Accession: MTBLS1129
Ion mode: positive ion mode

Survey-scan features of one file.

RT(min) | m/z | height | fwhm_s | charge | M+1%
0.54 | 346.040 | 6.7e3 | 2 | - | -
0.54 | 210.021 | 5.4e3 | 2 | - | -
0.54 | 362.010 | 5.4e3 | 2 | - | -
0.54 | 121.039 | 4.9e3 | 2 | - | -
0.54 | 515.143 | 4.1e3 | 2 | 2 | 44
0.54 | 331.043 | 3.7e3 | 1 | - | -
0.54 | 419.070 | 3.1e3 | 2 | - | -
0.54 | 304.162 | 3.0e3 | 3 | - | -
0.55 | 112.050 | 1.5e4 | 2 | - | -
0.55 | 324.059 | 1.0e4 | 2 | - | -
0.55 | 262.128 | 9.0e3 | 2 | - | -
0.55 | 192.160 | 4.9e3 | 2 | - | -
0.55 | 353.013 | 3.4e3 | 2 | - | -
0.55 | 596.170 | 2.9e3 | 2 | 2 | 56
0.55 | 421.047 | 2.7e3 | 3 | - | -
0.55 | 237.027 | 2.3e4 | 2 | - | -
0.55 | 201.007 | 1.9e4 | 2 | - | -
0.55 | 152.003 | 1.8e4 | 3 | 1 | 6
0.55 | 226.961 | 1.5e4 | 3 | - | -
0.55 | 309.049 | 1.4e4 | 2 | 1 | 9
0.55 | 234.028 | 1.3e4 | 2 | - | -
0.55 | 206.033 | 8.0e3 | 3 | - | -
0.55 | 119.019 | 7.5e3 | 1 | - | -
0.55 | 249.046 | 4.1e3 | 5 | - | -
0.56 | 113.964 | 2.3e4 | 35 | 1 | 6
0.56 | 170.012 | 2.0e4 | 3 | 1 | 5
0.56 | 278.054 | 1.6e4 | 2 | - | -
0.56 | 110.976 | 1.4e4 | 3 | - | -
0.56 | 136.024 | 1.1e4 | 2 | - | -
0.56 | 247.057 | 1.1e4 | 2 | - | -
0.56 | 252.988 | 7.3e3 | 2 | - | -
0.56 | 297.014 | 7.1e3 | 2 | - | -
0.56 | 154.035 | 5.3e3 | 3 | - | -
0.56 | 365.011 | 4.5e3 | 3 | 1 | 16
0.56 | 459.009 | 3.9e3 | 3 | - | -
0.56 | 316.992 | 3.9e3 | 3 | - | -
0.56 | 315.022 | 3.8e3 | 2 | - | -
0.56 | 231.085 | 3.4e3 | 2 | - | -
0.56 | 293.072 | 2.6e3 | 2 | - | -
0.56 | 343.018 | 2.6e3 | 2 | - | -
0.56 | 346.997 | 1.9e4 | 3 | - | -
0.56 | 154.990 | 8.1e3 | 174 | - | -
0.56 | 393.001 | 7.7e3 | 3 | 1 | 10
0.56 | 260.047 | 4.4e3 | 3 | - | -
0.56 | 172.044 | 3.5e3 | 2 | - | -
0.56 | 424.995 | 3.4e3 | 2 | - | -
0.56 | 354.942 | 2.9e3 | 3 | - | -
0.56 | 191.981 | 2.8e3 | 2 | - | -
0.56 | 244.971 | 2.6e3 | 3 | - | -
0.57 | 145.049 | 7.6e3 | 2 | - | -
0.57 | 204.380 | 6.0e3 | 1 | - | -
0.57 | 158.505 | 5.8e3 | 3 | - | -
0.57 | 167.510 | 5.5e3 | 3 | - | -
0.57 | 377.023 | 5.1e3 | 2 | 1 | 34
0.57 | 285.981 | 5.0e3 | 2 | - | -
0.57 | 320.982 | 3.3e3 | 3 | - | -
0.57 | 183.007 | 2.9e3 | 2 | - | -
0.57 | 302.971 | 1.0e4 | 3 | - | -
0.57 | 134.117 | 7.4e3 | 13 | - | -
0.57 | 96.045 | 3.4e3 | 2 | - | -
0.57 | 271.687 | 2.8e3 | 3 | - | -
0.58 | 337.056 | 5.1e3 | 2 | - | -
0.59 | 135.028 | 4.5e3 | 3 | - | -
0.59 | 226.523 | 3.1e3 | 2 | - | -
0.59 | 422.015 | 2.8e3 | 2 | 2 | 27
0.59 | 87.026 | 2.7e3 | 3 | - | -
0.59 | 324.045 | 2.1e4 | 2 | 1 | 13
0.59 | 439.008 | 3.8e3 | 3 | 1 | 22
0.59 | 308.066 | 2.9e3 | 2 | - | -
0.59 | 340.014 | 2.7e3 | 2 | - | -
0.60 | 193.003 | 2.2e4 | 3 | - | -
0.60 | 120.020 | 5.8e3 | 3 | - | -
0.60 | 401.061 | 5.5e3 | 2 | - | -
0.60 | 300.006 | 3.7e3 | 2 | - | -
0.60 | 317.538 | 3.6e3 | 2 | - | -
0.60 | 208.974 | 3.2e3 | 3 | - | -
0.60 | 110.035 | 2.3e4 | 2 | - | -
0.60 | 205.021 | 2.2e4 | 3 | 1 | 20
0.60 | 374.025 | 2.0e4 | 2 | 1 | 16
0.60 | 311.030 | 1.8e4 | 2 | 1 | 11
0.60 | 409.001 | 1.7e4 | 2 | 1 | 12
0.60 | 272.967 | 1.7e4 | 3 | - | -
0.60 | 295.064 | 1.4e4 | 3 | - | -
0.60 | 160.030 | 1.1e4 | 3 | - | -
0.60 | 156.020 | 9.9e3 | 2 | 2 | 16
0.60 | 288.028 | 5.2e3 | 2 | 2 | 29
0.60 | 341.057 | 4.6e3 | 2 | 1 | 28
0.60 | 216.020 | 4.6e3 | 4 | - | -
0.60 | 327.002 | 4.1e3 | 2 | - | -
0.60 | 394.981 | 3.9e3 | 2 | - | -
0.60 | 291.999 | 3.7e3 | 2 | - | -
0.60 | 280.037 | 3.5e3 | 3 | - | -
0.60 | 94.040 | 3.1e3 | 3 | - | -
0.60 | 379.002 | 2.7e3 | 2 | - | -
0.60 | 393.017 | 2.7e3 | 2 | - | -
0.61 | 237.989 | 2.1e4 | 3 | - | -
0.61 | 117.520 | 9.9e3 | 3 | - | -
0.61 | 236.970 | 9.1e3 | 3 | - | -
0.61 | 239.009 | 6.5e3 | 3 | - | -
0.61 | 234.028 | 5.6e3 | 3 | - | -
0.61 | 216.017 | 5.2e3 | 4 | - | -
0.61 | 108.513 | 4.7e3 | 3 | - | -
0.61 | 126.524 | 3.6e3 | 3 | - | -
0.61 | 499.029 | 3.6e3 | 3 | 1 | 15
0.61 | 297.027 | 3.0e3 | 3 | - | -
0.62 | 350.955 | 2.7e3 | 3 | - | -
0.63 | 404.017 | 3.4e3 | 4 | - | -
0.63 | 347.024 | 3.7e3 | 4 | - | -
0.64 | 258.946 | 8.3e3 | 6 | - | -
0.64 | 317.981 | 4.4e3 | 6 | 1 | 21
0.64 | 229.155 | 8.9e3 | 2 | - | -
0.64 | 220.026 | 5.1e3 | 3 | - | -
0.64 | 422.025 | 3.7e3 | 5 | - | -
0.66 | 162.007 | 3.6e3 | 6 | - | -
0.66 | 218.983 | 2.8e3 | 3 | - | -
0.67 | 405.208 | 1.1e4 | 3 | 1 | 17
0.67 | 282.119 | 1.1e4 | 3 | 1 | 11
0.67 | 150.077 | 3.5e3 | 3 | - | -
0.67 | 145.002 | 3.1e3 | 5 | - | -
0.68 | 125.517 | 3.2e3 | 3 | - | -
0.68 | 158.156 | 2.6e3 | 3 | - | -
0.68 | 136.014 | 1.7e4 | 2 | - | -
0.68 | 273.041 | 1.1e4 | 3 | - | -
0.68 | 255.003 | 5.8e3 | 6 | - | -
0.68 | 250.025 | 5.6e3 | 2 | - | -
0.68 | 278.020 | 4.0e3 | 3 | - | -
0.68 | 288.965 | 3.3e3 | 3 | - | -
0.68 | 229.976 | 3.0e3 | 4 | - | -
0.68 | 290.026 | 2.9e3 | 2 | - | -
0.69 | 227.035 | 8.0e3 | 3 | - | -
0.69 | 232.013 | 7.3e3 | 3 | - | -
0.69 | 296.031 | 5.6e3 | 3 | - | -
0.69 | 257.063 | 5.6e3 | 3 | - | -
0.69 | 167.997 | 4.7e3 | 3 | - | -
0.69 | 269.529 | 4.3e3 | 3 | - | -
0.69 | 320.029 | 4.3e3 | 2 | - | -
0.69 | 370.052 | 3.9e3 | 4 | 1 | 18
0.69 | 84.044 | 3.5e3 | 3 | - | -
0.69 | 158.154 | 3.3e3 | 4 | - | -
0.69 | 297.037 | 2.8e3 | 3 | - | -
0.69 | 366.035 | 2.6e3 | 2 | - | -
0.70 | 223.032 | 8.3e3 | 5 | - | -
0.70 | 320.946 | 4.0e3 | 4 | - | -
0.70 | 202.515 | 2.7e3 | 7 | - | -
0.70 | 241.156 | 1.1e4 | 4 | - | -
0.72 | 141.958 | 2.0e4 | 78 | - | -
0.73 | 218.980 | 3.1e3 | 4 | - | -
0.73 | 221.002 | 2.7e3 | 7 | - | -
0.74 | 281.086 | 4.1e3 | 4 | - | -
0.74 | 112.978 | 2.9e3 | 11 | - | -
0.75 | 279.092 | 5.9e3 | 12 | - | -
0.77 | 182.985 | 2.9e3 | 13 | - | -
0.77 | 203.034 | 1.6e4 | 12 | - | -
0.78 | 220.023 | 8.4e3 | 10 | - | -
0.78 | 231.907 | 2.6e3 | 3 | - | -
0.78 | 206.048 | 1.5e4 | 5 | 1 | 8
0.79 | 274.965 | 2.7e3 | 10 | - | -
0.79 | 279.096 | 5.4e3 | 3 | - | -
0.79 | 200.996 | 2.6e3 | 23 | - | -
0.80 | 118.123 | 6.4e3 | 14 | - | -
0.81 | 218.980 | 3.2e3 | 3 | - | -
0.81 | 249.055 | 3.0e3 | 3 | - | -
0.81 | 139.987 | 4.0e3 | 19 | - | -
0.81 | 216.086 | 2.7e3 | 13 | - | -
0.82 | 258.130 | 4.4e3 | 9 | 1 | 12
0.82 | 412.983 | 3.3e3 | 6 | - | -
0.82 | 262.063 | 3.0e3 | 3 | - | -
0.82 | 181.025 | 1.1e4 | 3 | - | -
0.82 | 380.992 | 3.1e3 | 3 | - | -
0.82 | 388.067 | 2.7e3 | 6 | - | -
0.83 | 171.534 | 7.0e3 | 6 | - | -
0.83 | 364.064 | 5.6e3 | 7 | - | -
0.83 | 313.052 | 6.7e3 | 6 | 1 | 23
0.83 | 162.530 | 4.8e3 | 6 | - | -
0.84 | 113.034 | 1.2e4 | 6 | - | -
0.84 | 346.018 | 4.2e3 | 5 | - | -
0.84 | 347.039 | 3.4e3 | 6 | - | -
0.84 | 301.076 | 2.7e3 | 9 | - | -
0.84 | 213.123 | 3.9e3 | 4 | - | -
0.85 | 251.084 | 3.7e3 | 4 | - | -
0.85 | 464.096 | 6.5e3 | 3 | 1 | 20
0.86 | 220.026 | 1.0e4 | 10 | - | -
0.86 | 118.066 | 7.7e3 | 2 | - | -
0.86 | 349.986 | 7.3e3 | 5 | - | -
0.86 | 250.054 | 5.3e3 | 3 | - | -
0.86 | 393.045 | 2.9e3 | 4 | - | -
0.86 | 288.016 | 2.8e3 | 4 | - | -
0.87 | 204.062 | 1.4e4 | 4 | - | -
0.87 | 401.103 | 1.3e4 | 3 | 1 | 18
0.87 | 283.024 | 1.3e4 | 4 | 1 | 11
0.87 | 317.998 | 1.0e4 | 4 | 1 | 18
0.87 | 121.064 | 6.5e3 | 4 | - | -
0.87 | 249.546 | 3.8e3 | 2 | - | -
0.87 | 485.057 | 3.7e3 | 3 | 1 | 23
0.87 | 288.013 | 3.0e3 | 3 | - | -
0.88 | 367.997 | 3.3e3 | 5 | 1 | 18
0.88 | 327.031 | 2.8e3 | 4 | - | -
0.88 | 258.133 | 3.4e3 | 1 | - | -
0.89 | 137.047 | 1.5e4 | 6 | - | -
0.89 | 230.187 | 5.0e3 | 6 | - | -
